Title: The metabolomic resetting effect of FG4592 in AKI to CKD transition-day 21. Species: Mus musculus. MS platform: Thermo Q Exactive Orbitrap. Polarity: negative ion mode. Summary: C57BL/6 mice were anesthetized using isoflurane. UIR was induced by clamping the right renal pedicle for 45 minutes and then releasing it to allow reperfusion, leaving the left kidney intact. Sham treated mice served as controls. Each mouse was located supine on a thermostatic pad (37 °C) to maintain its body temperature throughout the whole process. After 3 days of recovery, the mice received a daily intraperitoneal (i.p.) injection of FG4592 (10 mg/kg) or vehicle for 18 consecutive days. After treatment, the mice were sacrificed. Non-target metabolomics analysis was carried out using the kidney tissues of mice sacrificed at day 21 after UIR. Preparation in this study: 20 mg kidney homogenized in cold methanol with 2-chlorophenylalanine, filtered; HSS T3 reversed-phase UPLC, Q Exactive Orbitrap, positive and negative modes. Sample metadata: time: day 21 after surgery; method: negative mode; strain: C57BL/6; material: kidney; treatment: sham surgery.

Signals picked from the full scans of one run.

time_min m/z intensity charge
9.41 315.040 3.6e4 -
9.42 142.050 4.0e5 -
9.42 124.039 3.5e5 -
9.42 195.138 4.4e4 -
9.42 381.196 2.3e5 1
9.42 606.246 1.4e5 2
9.42 239.129 8.6e4 -
9.42 134.024 3.3e4 -
9.43 226.145 5.4e4 -
9.44 268.066 2.2e5 1
9.44 275.097 9.0e4 -
9.45 440.164 3.4e5 1
9.45 467.183 3.2e5 1
9.45 252.034 1.0e5 -
9.45 488.149 5.4e4 -
9.45 450.193 4.7e4 -
9.46 264.093 3.3e4 -
9.47 313.121 1.1e5 -
9.47 125.042 3.3e4 -
9.48 142.923 9.5e4 -
9.49 383.212 6.2e5 1
9.49 242.176 4.5e5 1
9.50 397.227 4.0e5 1
9.50 244.156 2.1e5 1
9.50 237.113 1.2e5 -
9.50 685.299 5.2e4 -
9.50 270.172 3.3e4 -
9.51 472.855 3.6e4 -
9.52 422.223 4.0e4 -
9.52 385.272 3.5e4 -
9.52 207.139 3.1e4 -
9.53 366.196 7.7e5 1
9.53 121.028 3.0e5 -
9.54 424.239 3.8e4 -
9.54 365.176 3.2e4 -
9.55 377.071 6.0e5 1
9.55 226.994 3.6e5 1
9.55 161.010 1.8e5 -
9.55 126.030 1.7e5 -
9.55 369.196 1.4e5 1
9.55 410.223 1.2e5 -
9.55 152.045 3.2e4 -
9.56 269.140 3.1e4 -
9.57 380.159 1.2e5 -
9.57 238.109 4.4e4 -
9.58 223.046 3.6e4 -
9.59 241.073 6.7e5 1
9.59 394.228 8.6e4 -
9.59 352.181 3.4e4 -
9.60 236.096 2.0e5 -
9.61 353.034 9.1e5 1
9.62 226.966 4.9e4 -
9.62 455.139 4.0e4 -
9.63 136.890 8.4e5 -
9.63 230.986 1.1e5 -
9.63 294.983 6.3e4 -
9.65 143.915 2.7e5 -
9.65 272.884 1.7e5 -
9.65 434.223 3.8e4 -
9.66 195.069 3.2e4 -
9.67 366.196 3.6e5 1
9.67 387.115 3.3e4 -
9.69 253.145 2.7e5 -
9.69 465.213 4.7e4 -
9.69 492.233 3.9e4 -
9.70 136.890 8.2e5 -
9.70 410.223 2.0e5 1
9.70 413.223 1.2e5 -
9.70 209.154 1.1e5 -
9.70 273.884 4.4e4 -
9.70 611.837 3.3e4 -
9.71 275.097 3.6e5 1
9.71 399.207 1.6e5 1
9.71 583.362 5.4e4 -
9.73 352.181 4.1e4 -
9.73 390.196 3.7e4 -
9.74 319.177 6.2e4 -
9.75 238.145 2.3e5 1
9.75 254.148 5.2e4 -
9.77 606.246 1.7e5 2
9.78 158.045 4.6e4 -
9.79 226.145 2.3e5 1
9.79 314.198 4.9e4 -
9.80 195.069 1.2e5 -
9.82 135.894 3.1e5 -
9.82 149.035 5.1e4 -
9.82 428.018 4.9e4 -
9.82 216.106 4.5e4 -
9.82 438.254 4.4e4 -
9.82 478.249 4.3e4 -
9.82 605.238 1.2e5 2
9.82 422.223 3.8e4 -
9.83 134.046 7.4e5 -
9.83 329.191 4.9e5 1
9.83 424.239 1.2e5 -
9.83 367.216 5.4e4 -
9.83 364.181 5.4e4 -
9.83 347.012 4.2e4 -
9.84 397.227 7.2e5 1
9.84 187.133 7.8e4 -
9.84 392.187 3.9e4 -
9.84 194.067 3.4e4 -
9.84 232.925 3.2e4 -
9.86 383.128 2.5e5 1
9.86 395.212 1.5e5 -
9.86 410.146 8.0e4 -
9.86 474.064 5.3e4 -
9.86 447.076 4.8e4 -
9.86 303.146 4.1e4 -
9.86 408.207 4.0e4 -
9.86 363.179 3.5e4 -
9.86 177.091 3.3e4 -
9.88 402.996 3.5e4 -
9.88 347.151 3.3e4 -
9.89 406.228 1.2e5 1
9.89 468.190 4.5e4 -
9.89 451.200 1.1e5 1
9.89 223.028 7.3e4 -
9.89 241.039 5.6e4 -
9.89 441.171 4.4e4 -
9.91 319.141 1.1e5 2
9.91 378.197 1.0e5 -
9.91 250.145 6.6e4 -
9.91 397.192 4.6e4 -
9.91 192.038 3.5e4 -
9.92 122.024 5.0e5 -
9.92 381.196 4.5e5 1
9.92 460.239 6.0e4 -
9.92 111.007 4.7e4 -
9.92 462.255 3.9e4 -
9.92 388.181 9.3e4 -
9.93 284.097 4.7e5 1
9.93 366.196 2.9e5 1
9.93 440.234 2.5e5 1
9.93 267.161 4.2e4 -
9.93 188.056 3.5e4 -
9.93 134.035 3.3e4 -
9.94 380.212 7.0e5 1
9.94 319.123 3.8e4 -
9.94 85.028 3.3e4 -
9.95 142.050 3.9e5 -
9.95 458.223 2.4e5 1
9.95 413.223 1.3e5 1
9.95 410.223 1.1e5 1
9.95 322.170 3.6e4 -
9.95 125.899 3.6e4 -
9.95 411.207 3.2e4 -
9.95 153.066 3.1e4 -
9.96 397.228 9.2e5 1
9.96 109.003 8.5e5 -
9.96 329.234 1.2e5 1
9.96 165.018 1.1e5 -
9.96 212.057 5.1e4 -
9.97 177.030 3.7e4 -
9.97 277.145 3.1e4 -
9.98 446.166 4.7e4 -
9.98 294.983 3.3e4 -
9.99 576.217 1.1e5 2
9.99 164.009 7.8e4 -
10.00 438.254 1.6e5 1
10.00 878.940 3.9e4 -
10.01 408.244 2.3e5 1
10.01 327.138 4.1e4 -
10.01 185.093 3.2e4 -
10.02 450.255 5.8e4 -
10.02 266.141 5.7e4 -
10.02 319.177 4.5e4 -
10.02 156.029 3.8e4 -
10.02 404.267 4.1e4 -
10.02 155.070 3.3e4 -
10.02 343.177 3.1e4 -
10.03 605.239 5.2e4 2
10.03 275.187 3.1e4 -
10.06 167.931 5.4e4 -
10.06 401.186 5.3e4 -
10.07 164.071 8.2e5 -
10.07 213.056 1.1e5 -
10.07 474.148 6.0e4 -
10.07 257.176 4.1e4 -
10.07 501.168 3.7e4 -
10.08 353.234 2.8e5 1
10.08 146.965 1.9e5 -
10.08 199.134 4.7e4 -
10.09 342.667 4.2e4 -
10.09 138.889 3.8e4 -
10.09 440.233 3.7e4 -
10.09 327.967 3.5e4 -
10.09 100.925 3.4e4 -
10.10 116.070 7.8e5 -
10.10 207.069 2.7e5 1
10.10 309.993 4.4e4 -
10.10 201.906 3.2e4 -
10.10 398.107 4.5e4 -
10.11 117.018 3.6e5 -
10.11 335.112 3.4e4 -
10.11 371.088 3.1e4 -
10.12 458.223 4.1e5 1
10.12 308.993 2.0e5 -
10.12 129.975 5.5e4 -
10.12 119.946 5.2e4 -
10.12 334.170 3.4e4 -
10.12 120.896 3.3e4 -
10.13 255.161 3.7e4 -
10.14 134.046 7.6e5 -
10.14 152.046 3.5e4 -
10.15 310.203 4.7e4 -
10.15 411.207 3.8e4 -
10.15 294.954 3.6e4 -
10.15 412.247 3.4e4 -
10.15 151.998 3.2e4 -
10.15 118.964 3.2e4 -
10.15 142.050 4.0e5 -
10.15 275.097 9.4e4 -
10.15 238.145 3.5e4 -
10.15 409.247 3.4e4 -
10.16 622.259 1.2e5 2
10.16 462.255 8.4e4 -
10.17 102.955 4.8e4 -
10.18 339.185 7.8e4 -
10.18 422.259 3.3e4 -
10.18 142.050 3.9e5 -
10.18 242.140 9.0e4 -
10.18 451.200 4.3e4 -
10.18 152.886 3.9e4 -
10.21 150.889 1.2e5 -
10.21 305.107 1.1e5 -
10.21 115.919 2.9e5 -
10.21 138.019 2.9e5 -
10.21 397.191 9.3e4 -
10.21 219.070 7.1e4 -
10.21 448.242 4.7e4 -
10.22 598.249 5.2e5 2
10.22 438.254 3.5e5 1
10.22 152.001 3.4e4 -
10.24 148.043 3.1e5 -
10.24 240.161 1.8e5 -
10.24 273.081 8.8e4 -
10.24 186.077 4.2e4 -
10.24 369.968 3.9e4 -
10.24 421.224 3.6e4 -
10.25 116.070 8.2e5 -
10.25 386.971 1.6e5 1
10.25 207.070 1.2e5 -
10.25 373.004 8.2e4 -
10.25 316.123 8.0e4 -
10.25 414.214 5.6e4 -
10.25 143.053 3.9e4 -
10.28 380.212 5.8e5 1
10.28 151.039 2.0e5 -
10.28 371.007 1.8e5 -
10.28 401.000 8.9e4 -
10.28 277.145 5.5e4 -
10.28 402.996 5.1e4 -
10.28 173.957 4.2e4 -
10.28 132.011 4.1e4 -
10.28 322.170 3.6e4 -
10.28 413.222 3.6e4 -
10.28 404.981 3.1e4 -
10.28 210.070 3.0e4 -
10.30 172.957 6.1e5 -
10.30 339.185 5.3e5 -
10.30 324.021 5.2e5 -
10.30 195.905 5.0e5 -
10.30 424.239 3.8e5 -
10.30 395.212 3.6e5 -
10.30 351.219 3.2e5 1
10.30 183.102 3.1e5 1
10.30 289.042 3.0e5 -
10.30 288.045 2.9e5 -
10.30 154.946 2.6e5 -
10.30 538.268 2.6e5 1
10.30 436.239 2.4e5 1
10.30 617.244 2.4e5 2
10.30 326.018 2.3e5 -
10.30 216.854 2.0e5 -
10.30 458.223 1.8e5 -
10.30 192.911 1.7e5 -
10.30 197.807 1.6e5 -
10.30 327.015 1.6e5 -
10.30 195.810 1.6e5 -
10.30 196.903 1.4e5 -
10.30 450.254 1.2e5 -
10.30 218.103 1.2e5 -
10.30 427.238 1.1e5 -
10.30 252.161 1.1e5 -
10.30 305.097 1.1e5 -
10.30 139.112 1.1e5 -
10.30 147.065 8.9e4 -
10.30 275.097 8.9e4 -
10.30 218.963 8.7e4 -
10.30 199.805 8.7e4 -
10.30 185.118 7.5e4 -
10.30 348.186 7.3e4 -
10.30 387.196 5.3e4 -
10.30 100.932 4.9e4 -
10.30 313.100 4.1e4 -
10.33 410.147 7.5e5 -
10.33 392.212 6.1e5 1
10.33 122.024 5.4e5 -
10.33 411.243 5.2e5 1
10.33 274.094 2.2e5 -
10.33 366.196 1.5e5 -
10.33 420.244 1.4e5 -
10.33 464.270 1.3e5 1
10.33 133.049 1.2e5 -
10.33 208.934 1.2e5 -
10.33 404.212 1.1e5 -
10.33 173.081 1.0e5 -
10.33 201.149 9.3e4 -
10.33 210.066 5.8e4 -
10.33 422.223 5.5e4 -
10.33 476.184 4.4e4 -
10.33 241.145 3.9e4 -
10.33 245.044 3.8e4 -
10.33 255.161 3.8e4 -
10.33 184.097 3.6e4 -
10.36 126.904 1.8e5 -
10.36 197.118 4.7e4 -
10.36 179.034 4.6e4 -
10.38 210.931 3.5e4 -
10.40 253.051 8.1e5 1
10.40 598.248 7.3e5 2
10.40 410.223 1.3e5 -
10.40 390.197 1.1e5 -
10.40 591.259 1.1e5 2
10.40 270.172 1.1e5 -
10.40 422.260 1.0e5 -
10.40 171.065 6.0e4 -
10.40 132.056 4.1e4 -
10.40 85.028 3.3e4 -
10.40 295.104 3.3e4 -
10.40 319.192 3.1e4 -
10.42 378.197 1.6e5 1
10.42 460.239 1.5e5 -
10.42 240.161 8.1e4 -
10.42 315.161 5.7e4 -
10.42 466.285 4.9e4 -
10.42 337.090 4.9e4 -
10.42 161.081 3.5e4 -
10.42 482.281 3.3e4 -
10.43 109.003 9.1e5 -
10.43 142.050 4.1e5 -
10.43 369.196 2.3e5 -
10.43 223.028 1.8e5 -
10.43 416.212 9.2e4 -
10.43 241.039 8.2e4 -
10.43 213.113 5.2e4 -
10.43 175.061 4.1e4 -
10.43 100.925 3.4e4 -
10.44 116.070 8.3e5 -
10.44 94.003 8.2e4 -
10.44 169.061 3.3e4 -
10.45 381.196 5.2e5 1
10.45 364.181 2.6e5 1
10.45 264.125 6.3e4 -
10.45 440.212 4.0e4 -
10.46 151.025 2.6e5 -
10.46 336.186 9.0e4 -
10.46 173.045 5.4e4 -
10.46 167.045 4.7e4 -
10.46 438.218 4.6e4 -
10.47 273.045 9.8e4 -
10.47 465.215 5.2e4 -
10.47 613.254 4.3e4 -
10.47 189.041 3.1e4 -
10.48 147.019 3.9e4 -
10.48 293.177 3.4e4 -
10.50 112.984 7.8e5 -
10.50 163.024 5.2e4 -
10.50 210.077 3.2e4 -
10.52 628.259 6.7e5 2
10.52 235.954 5.0e4 -
10.53 143.915 2.1e5 -
10.53 344.980 7.0e4 -
10.53 414.197 6.7e4 -
10.53 151.998 3.7e4 -
10.53 283.062 3.1e4 -
10.53 406.228 3.8e5 1
10.53 146.965 2.3e5 -
10.53 280.984 7.3e4 -
10.53 119.946 4.6e4 -
10.53 201.906 4.3e4 -
10.54 460.239 8.7e4 -
10.54 129.975 5.0e4 -
10.54 310.990 3.4e4 -
10.54 425.223 3.3e4 -
10.55 462.255 1.7e5 1
10.55 252.161 7.7e4 -
10.55 409.227 6.9e4 -
10.55 403.190 6.1e4 -
10.55 167.931 4.7e4 -
10.55 102.955 4.6e4 -
10.55 157.918 4.4e4 -
10.55 138.027 3.6e4 -
10.57 115.919 3.5e5 -
10.57 348.186 8.3e4 -
10.57 109.998 5.9e4 -
10.57 134.888 3.8e4 -
10.57 160.935 3.7e4 -
10.57 109.039 3.6e4 -
